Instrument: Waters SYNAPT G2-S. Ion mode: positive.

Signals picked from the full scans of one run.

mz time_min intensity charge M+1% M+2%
124.024 0.27 5.2e2 - - -
98.975 0.30 8.2e2 - - -
136.061 0.39 6.3e2 - - -
384.563 0.60 5.9e2 - - -
428.039 0.62 5.4e2 1 24 -
280.095 0.63 8.5e2 - - -
157.043 0.71 4.3e2 - - -
124.024 0.73 5.4e2 - - -
136.060 0.79 4.3e2 - - -
280.093 0.81 4.7e2 - - -
194.117 0.89 7.1e2 - - -
124.024 0.91 4.8e2 - - -
816.106 0.98 4.9e2 - - -
136.061 0.99 6.7e2 - - -
391.551 0.99 4.9e2 - - -
816.098 0.99 4.8e2 - - -
508.000 1.00 7.0e2 - - -
124.025 1.01 4.7e2 - - -
136.062 1.01 8.8e2 - - -
82.998 1.04 4.3e2 - - -
428.035 1.04 1.6e3 1 23 -
98.975 1.06 1.8e3 - - -
149.024 1.06 4.3e2 - - -
816.095 1.09 4.6e2 - - -
384.563 1.16 4.7e2 - - -
104.992 1.17 6.4e2 - - -
186.995 1.18 5.0e2 - - -
128.953 1.18 2.3e3 - - -
428.039 1.23 6.3e2 - - -
136.061 1.24 8.4e2 - - -
124.024 1.26 4.4e2 - - -
280.096 1.35 7.5e2 - - -
82.998 1.36 4.9e2 - - -
280.095 1.46 7.2e2 - - -
124.024 1.52 6.8e2 - - -
82.998 1.52 6.2e2 - - -
256.962 1.57 4.5e2 - - -
140.001 1.59 4.7e2 - - -
136.062 1.60 7.5e2 - - -
194.119 1.69 4.4e2 - - -
194.119 1.74 4.3e2 - - -
256.963 1.82 6.9e2 - - -
136.061 1.87 5.4e2 - - -
428.034 1.88 7.4e2 - - -
428.037 2.05 5.0e2 - - -
194.117 2.11 4.9e2 - - -
136.062 2.16 1.3e3 1 7 -
82.998 2.23 6.7e2 - - -
194.117 2.38 7.0e2 - - -
157.044 2.41 4.3e2 - - -
256.966 2.46 5.4e2 1 29 -
124.024 2.51 1.1e3 - - -
428.033 2.60 5.6e2 - - -
428.036 2.74 5.3e2 - - -
140.002 2.94 4.8e2 - - -
280.095 3.04 9.3e2 - - -
240.985 3.09 4.3e2 - - -
183.112 3.12 4.8e2 - - -
384.564 3.36 4.4e2 - - -
384.564 3.46 5.1e2 - - -
183.114 3.49 4.6e2 - - -
428.033 3.50 1.3e3 1 18 -
810.119 3.53 4.5e2 - - -
303.135 3.56 4.4e2 - - -
140.002 3.60 5.7e2 - - -
810.126 3.69 4.7e2 - - -
256.964 3.82 1.1e3 - - -
280.096 3.83 8.5e2 - - -
810.132 3.85 7.4e2 - - -
811.137 4.04 1.0e3 - - -
443.514 4.18 7.1e2 - - -
767.108 4.24 2.6e3 2 52 -
404.559 4.24 5.6e2 - - -
870.050 4.24 5.0e2 - - -
435.530 4.27 1.8e3 - - -
854.085 4.27 1.3e3 1 41 -
375.558 4.27 1.0e3 2 40 -
855.088 4.27 5.8e2 - - -
870.065 4.27 5.3e2 - - -
439.055 4.27 4.4e2 - - -
810.128 4.30 1.1e5 1 26 11
405.568 4.30 9.4e4 2 29 -
428.035 4.30 5.5e4 1 11 2
201.069 4.30 2.2e4 1 9 6
303.136 4.30 2.2e4 1 16 4
832.109 4.30 2.1e4 1 27 11
508.000 4.30 1.8e4 1 13 4
384.563 4.30 1.3e4 2 32 -
424.541 4.30 1.0e4 2 32 -
136.062 4.30 1.0e4 1 7 -
410.025 4.30 6.8e3 1 8 -
405.083 4.30 5.0e3 - - -
383.102 4.30 3.9e3 1 12 8
829.101 4.30 3.7e3 2 56 -
848.078 4.30 3.1e3 1 28 -
396.562 4.30 2.5e3 - - -
423.093 4.30 2.2e3 - - -
427.548 4.30 1.7e3 - - -
851.081 4.30 1.7e3 1 24 -
768.111 4.30 1.5e3 - - -
385.562 4.30 1.5e3 - - -
401.111 4.30 1.3e3 - - -
120.048 4.30 1.1e3 - - -
691.089 4.30 9.9e2 - - -
330.059 4.30 9.0e2 - - -
593.056 4.30 7.7e2 - - -
851.581 4.30 7.2e2 2 56 -
821.109 4.30 7.2e2 - - -
450.016 4.30 6.2e2 - - -
103.021 4.30 5.7e2 - - -
285.125 4.30 5.5e2 - - -
213.066 4.30 5.4e2 - - -
312.048 4.30 5.3e2 - - -
223.051 4.30 5.2e2 - - -
832.602 4.30 4.6e2 - - -
416.555 4.33 4.7e3 2 35 -
592.057 4.33 3.9e3 1 14 -
159.058 4.33 2.6e3 - - -
840.090 4.33 2.3e3 2 70 -
341.091 4.33 2.0e3 - - -
261.125 4.33 1.7e3 1 18 -
439.060 4.33 8.5e2 1 19 -
675.076 4.33 7.5e2 - - -
529.983 4.33 6.6e2 - - -
862.072 4.33 5.2e2 - - -
454.506 4.33 4.9e2 - - -
852.067 4.33 4.7e2 - - -
854.096 4.37 1.6e3 1 35 -
443.517 4.37 5.7e2 2 69 -
397.064 4.37 5.1e2 - - -
767.615 4.40 7.2e2 - - -
438.538 4.40 5.2e2 - - -
436.032 4.40 4.9e2 - - -
426.572 4.64 9.4e2 - - -
852.137 4.65 4.8e2 - - -
768.113 4.70 4.3e2 - - -
553.596 4.75 6.1e2 2 43 -
767.118 4.76 4.4e2 - - -
280.096 4.78 7.0e2 - - -
383.555 4.79 1.0e3 - - -
384.560 4.80 5.6e2 2 26 -
301.120 4.81 1.0e3 - - -
508.000 4.84 2.1e3 1 16 -
808.110 4.84 1.9e3 1 29 -
404.560 4.84 1.1e3 - - -
423.535 4.84 5.2e2 - - -
259.110 4.85 4.6e2 - - -
808.119 4.90 1.2e3 - - -
256.963 4.92 1.4e3 - - -
98.975 4.95 5.2e3 - - -
384.560 4.97 5.5e2 - - -
401.113 5.09 1.3e3 1 19 -
303.135 5.10 1.0e3 - - -
365.585 5.14 4.8e2 - - -
730.166 5.18 5.6e2 - - -
140.002 5.26 7.5e2 - - -
183.112 5.33 5.1e2 - - -
280.093 5.33 4.8e2 - - -
384.559 5.33 4.9e2 - - -
82.998 5.44 5.7e2 - - -
836.144 5.48 6.2e2 1 24 -
418.575 5.50 1.1e3 - - -
768.119 5.50 7.4e2 1 36 20
256.963 5.53 9.9e2 - - -
280.097 5.54 8.5e2 - - -
150.113 5.54 4.6e2 - - -
194.117 5.57 5.6e2 - - -
261.129 5.62 5.2e2 - - -
418.578 5.64 4.7e2 2 59 -
124.024 5.67 9.5e2 - - -
82.998 5.69 6.0e2 - - -
150.112 5.77 4.6e2 - - -
419.583 5.80 5.9e2 - - -
838.162 5.84 4.2e2 - - -
383.101 5.89 6.6e2 - - -
383.105 5.91 8.5e2 - - -
428.037 5.98 5.9e2 - - -
82.998 6.04 6.2e2 - - -
214.955 6.06 5.3e2 - - -
327.201 6.12 6.1e2 - - -
124.024 6.15 9.8e2 - - -
194.119 6.19 5.9e2 - - -
271.201 6.22 6.7e2 - - -
768.119 6.26 1.1e3 - - -
768.113 6.30 7.8e2 - - -
312.227 6.31 5.7e2 1 19 -
140.001 6.35 7.3e2 - - -
82.998 6.38 5.9e2 - - -
371.226 6.44 4.3e2 - - -
388.252 6.45 4.3e2 - - -
341.112 6.47 9.8e2 - - -
357.085 6.47 6.0e2 - - -
341.110 6.62 4.9e2 - - -
275.047 6.66 7.9e2 - - -
136.062 6.66 6.9e2 - - -
171.149 6.68 4.8e2 - - -
343.128 6.68 2.0e3 1 16 -
359.102 6.68 5.9e2 1 24 -
384.561 6.73 5.9e2 - - -
432.278 6.73 5.8e2 - - -
